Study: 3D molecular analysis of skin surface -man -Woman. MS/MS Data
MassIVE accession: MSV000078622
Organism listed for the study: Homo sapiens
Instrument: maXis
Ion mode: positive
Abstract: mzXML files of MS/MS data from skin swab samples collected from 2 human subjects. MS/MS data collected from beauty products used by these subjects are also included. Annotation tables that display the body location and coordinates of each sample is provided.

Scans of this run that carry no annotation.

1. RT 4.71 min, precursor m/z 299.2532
mass, relative abundance
117.067, 34
117.099, 38
132.104, 40
141.086, 40
170.922, 57
219.168, 37
240.232, 100
240.265, 34
242.110, 29
257.247, 18
260.956, 23
273.931, 34
278.900, 34

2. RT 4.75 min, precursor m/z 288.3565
mass, relative abundance
106.091, 49
140.124, 65
158.118, 57
171.141, 49
190.126, 48
191.035, 54
193.998, 61
197.047, 48
199.993, 54
204.208, 57
227.129, 51
228.150, 56
230.114, 52
231.995, 60
236.242, 72
245.074, 55
254.252, 54
267.736, 76
268.187, 94
272.260, 71
273.217, 100
286.292, 63

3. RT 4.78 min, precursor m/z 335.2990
mass, relative abundance
134.845, 61
147.047, 79
157.988, 43
165.076, 100
175.070, 75
202.862, 23
226.746, 59
227.807, 64
229.996, 82
240.099, 79
241.000, 64
244.995, 86
247.073, 61
276.222, 63
297.702, 36
298.950, 23
306.716, 45
309.962, 25
312.109, 68
312.947, 52
333.161, 79

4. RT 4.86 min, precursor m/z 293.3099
mass, relative abundance
142.121, 74
143.124, 45
160.133, 88
161.137, 49
179.073, 62
187.006, 62
192.115, 77
195.917, 49
206.009, 52
220.181, 59
225.103, 51
236.138, 67
251.200, 58
255.043, 62
259.053, 49
273.217, 100
274.231, 64
275.124, 93
275.228, 67
291.147, 49
291.229, 53
291.293, 55

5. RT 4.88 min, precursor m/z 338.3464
mass, relative abundance
143.086, 72
153.084, 62
161.981, 71
190.920, 42
199.167, 68
203.918, 62
206.981, 69
219.208, 68
257.061, 45
258.973, 100
263.129, 78
266.961, 77
283.109, 52
290.258, 38
300.934, 63
301.221, 58
302.081, 57
303.320, 26
321.084, 48
323.266, 25
335.824, 23
336.218, 77

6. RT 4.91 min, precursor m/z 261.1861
mass, relative abundance
132.043, 71
151.004, 67
196.207, 85
224.057, 18
234.075, 36
235.084, 64
236.083, 71
259.085, 100
259.112, 49
259.184, 64

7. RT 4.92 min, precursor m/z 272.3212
mass, relative abundance
135.012, 13
152.956, 11
155.991, 13
167.954, 11
176.971, 10
183.173, 17
195.097, 12
211.989, 12
219.064, 13
224.234, 28
234.063, 10
234.085, 18
236.230, 15
241.052, 18
253.219, 14
253.821, 14
254.050, 12
254.135, 15
254.247, 100
255.252, 13
256.253, 24
257.260, 18

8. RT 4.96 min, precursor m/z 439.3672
mass, relative abundance
119.084, 53
169.088, 89
214.156, 100
218.069, 65
233.105, 87
285.132, 80
286.858, 55
295.229, 73
308.227, 51
335.190, 62
350.922, 98
360.227, 53
391.076, 80
399.689, 65
403.053, 49
405.258, 80
418.169, 58
418.653, 65
425.274, 89
430.819, 58
436.355, 69
437.231, 76

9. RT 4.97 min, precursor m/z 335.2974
mass, relative abundance
122.016, 40
135.006, 48
203.066, 40
237.099, 48
302.216, 40
307.113, 56
307.943, 50
309.170, 37
312.309, 52
333.160, 74
333.202, 100

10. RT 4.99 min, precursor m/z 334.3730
mass, relative abundance
109.114, 39
125.106, 76
131.004, 91
157.084, 83
165.936, 37
205.079, 78
235.991, 67
243.130, 37
244.011, 96
253.248, 69
275.181, 54
298.271, 100
302.147, 67
313.189, 24
314.801, 59
316.277, 76
316.887, 52
317.280, 43
318.288, 61
322.966, 69
326.210, 81
332.192, 87

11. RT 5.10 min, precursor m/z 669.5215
mass, relative abundance
168.104, 69
226.946, 66
259.165, 96
276.159, 67
291.194, 66
325.671, 74
377.050, 66
377.962, 73
391.973, 81
397.238, 78
463.288, 84
467.176, 92
472.208, 78
484.874, 66
485.720, 100
498.609, 70
530.393, 75
552.008, 71
582.828, 73
629.245, 66
666.106, 75
667.341, 99

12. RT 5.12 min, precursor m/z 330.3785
mass, relative abundance
120.076, 22
137.053, 20
151.114, 26
159.957, 24
163.973, 19
171.096, 25
180.993, 25
189.109, 21
197.010, 28
231.080, 21
252.112, 27
262.252, 23
264.271, 22
277.251, 22
280.720, 19
285.044, 30
287.873, 23
294.280, 100
295.281, 44
312.289, 23
313.294, 25
328.182, 21

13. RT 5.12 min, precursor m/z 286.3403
mass, relative abundance
137.134, 44
137.179, 45
139.886, 54
144.106, 38
146.117, 59
150.047, 53
154.103, 71
173.153, 64
196.176, 17
196.974, 32
215.047, 28
215.196, 42
225.145, 67
240.228, 51
244.995, 33
249.186, 40
268.264, 94
269.263, 100
276.258, 47
282.193, 18
284.151, 38

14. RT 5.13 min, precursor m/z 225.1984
mass, relative abundance
101.949, 58
141.953, 73
145.927, 65
155.043, 35
158.964, 80
163.019, 88
178.982, 47
186.957, 55
190.038, 62
191.005, 52
195.085, 87
196.121, 100
223.007, 60
223.096, 95

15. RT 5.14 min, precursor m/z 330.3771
mass, relative abundance
110.097, 13
121.103, 13
122.051, 15
123.115, 12
155.100, 12
188.134, 17
214.001, 12
214.144, 11
224.233, 16
264.266, 13
285.105, 18
287.110, 12
290.248, 17
291.157, 19
294.280, 100
295.280, 26
303.750, 16
312.841, 12
315.189, 16
319.680, 20
325.064, 16
328.164, 17

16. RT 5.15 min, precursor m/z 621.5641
mass, relative abundance
95.085, 53
175.072, 64
204.905, 51
224.895, 49
226.964, 58
229.001, 57
243.151, 57
275.141, 51
318.170, 56
375.190, 52
400.879, 66
437.227, 69
445.252, 61
509.195, 51
528.735, 56
528.877, 53
531.186, 83
533.219, 56
561.978, 60
585.458, 83
596.127, 57
619.390, 100

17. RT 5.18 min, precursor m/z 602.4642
mass, relative abundance
115.086, 30
135.115, 32
146.093, 30
154.909, 26
155.103, 28
175.128, 29
177.108, 25
207.032, 25
210.107, 36
233.108, 25
253.171, 25
319.983, 26
346.045, 39
397.218, 27
413.218, 70
415.163, 30
450.233, 26
464.685, 31
530.154, 32
546.343, 28
583.311, 100
584.293, 25

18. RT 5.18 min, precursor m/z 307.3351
mass, relative abundance
97.970, 49
115.039, 45
156.065, 52
159.035, 46
175.070, 25
182.920, 29
200.858, 41
202.908, 26
217.071, 26
220.994, 15
241.927, 49
246.979, 31
256.099, 13
264.099, 53
280.061, 16
289.167, 84
291.181, 9
293.177, 50
305.083, 31
305.153, 27
305.212, 100
305.275, 19

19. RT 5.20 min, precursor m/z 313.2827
mass, relative abundance
131.050, 79
138.089, 88
140.980, 18
141.072, 42
152.072, 56
155.867, 56
159.092, 59
203.064, 100
212.920, 42
216.814, 25
226.108, 63
238.981, 51
240.953, 58
241.055, 34
271.277, 33
273.151, 42
280.038, 55
280.271, 77
295.280, 55
302.711, 48
311.168, 62
311.207, 11

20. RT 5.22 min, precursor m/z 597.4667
mass, relative abundance
107.085, 75
109.102, 67
155.102, 100
157.116, 58
175.096, 63
193.123, 63
199.083, 75
210.004, 57
239.055, 69
245.070, 75
286.131, 67
308.255, 76
319.845, 76
327.199, 58
373.228, 57
389.190, 67
436.895, 81
446.295, 58
459.945, 72
535.349, 67
571.333, 57
595.342, 97

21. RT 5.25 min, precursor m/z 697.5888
mass, relative abundance
134.999, 100
336.302, 74
345.209, 77
359.034, 68
389.928, 74
403.061, 70
424.335, 81
471.305, 70
497.011, 75
553.037, 94
557.102, 83
558.107, 81
595.020, 77
599.425, 68
607.323, 83
671.834, 66
681.274, 74
682.802, 75
689.160, 72
694.314, 66
694.356, 66
694.398, 83

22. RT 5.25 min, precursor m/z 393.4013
mass, relative abundance
126.051, 39
128.924, 46
149.018, 46
189.907, 38
197.200, 36
211.196, 45
230.944, 48
252.912, 51
261.113, 51
262.997, 34
263.233, 55
268.263, 100
269.275, 51
284.114, 48
335.303, 56
341.206, 47
349.329, 37
353.895, 55
355.274, 53
356.291, 59
373.223, 53
386.728, 67

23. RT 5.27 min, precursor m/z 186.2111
mass, relative abundance
97.049, 67
101.125, 12
116.966, 71
128.063, 76
128.960, 94
136.950, 86
142.121, 96
143.994, 61
168.062, 100
170.147, 65
171.060, 84
171.138, 16

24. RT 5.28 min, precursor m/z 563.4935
mass, relative abundance
171.135, 64
208.016, 58
209.151, 54
279.841, 56
335.176, 52
336.185, 48
337.200, 54
353.169, 61
363.209, 56
364.165, 52
371.208, 48
375.167, 46
393.345, 67
413.441, 71
421.258, 46
451.006, 56
471.958, 52
474.923, 48
535.247, 51
546.366, 73
560.319, 50
561.332, 100

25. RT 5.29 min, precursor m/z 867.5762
mass, relative abundance
156.075, 3
205.803, 2
229.146, 2
252.036, 2
262.284, 2
268.264, 2
288.005, 3
294.893, 3
299.287, 2
306.266, 2
329.077, 2
397.877, 3
421.127, 3
438.186, 2
453.167, 100
453.774, 2
454.169, 27
455.173, 10
456.174, 3
457.171, 3
555.112, 3
737.255, 3

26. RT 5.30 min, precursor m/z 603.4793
mass, relative abundance
148.006, 12
188.006, 13
220.985, 12
227.126, 25
228.159, 12
301.836, 13
361.221, 12
387.719, 12
397.220, 68
415.232, 100
415.292, 15
416.236, 24
433.271, 13
437.968, 12
515.035, 13
550.301, 20
567.316, 42
568.326, 14
585.331, 27
586.332, 26
588.601, 15
601.379, 14

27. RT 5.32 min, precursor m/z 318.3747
mass, relative abundance
144.104, 57
216.026, 58
225.044, 65
238.105, 48
247.220, 86
247.242, 42
252.267, 65
261.126, 53
264.992, 49
265.244, 62
270.278, 42
272.169, 48
273.112, 66
282.278, 89
282.323, 44
283.283, 56
298.104, 49
300.289, 95
301.110, 57
301.284, 58
316.228, 89
316.316, 100

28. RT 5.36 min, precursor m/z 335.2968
mass, relative abundance
165.042, 42
227.108, 54
261.058, 85
277.036, 51
277.102, 60
287.067, 31
293.164, 54
295.198, 62
299.758, 58
304.774, 65
319.883, 58
320.204, 29
321.205, 10
329.001, 78
333.092, 44
333.139, 54
333.206, 100
333.310, 11
335.300, 53

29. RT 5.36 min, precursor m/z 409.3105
mass, relative abundance
228.968, 45
237.967, 47
255.084, 36
257.014, 37
262.140, 43
265.002, 41
277.158, 37
279.126, 58
296.323, 39
321.216, 37
323.221, 36
332.108, 41
366.146, 36
367.152, 42
374.235, 52
379.124, 50
391.249, 52
400.222, 54
402.223, 50
407.193, 36
407.232, 100
407.275, 47

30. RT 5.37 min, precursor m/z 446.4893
mass, relative abundance
136.125, 83
141.089, 71
163.156, 95
172.905, 66
179.108, 58
219.090, 88
221.097, 100
227.132, 69
239.214, 93
265.261, 64
277.032, 95
289.100, 56
289.184, 61
296.241, 85
314.959, 76
320.186, 71
325.272, 75
327.285, 71
328.272, 56
381.188, 64
385.235, 56
394.202, 71
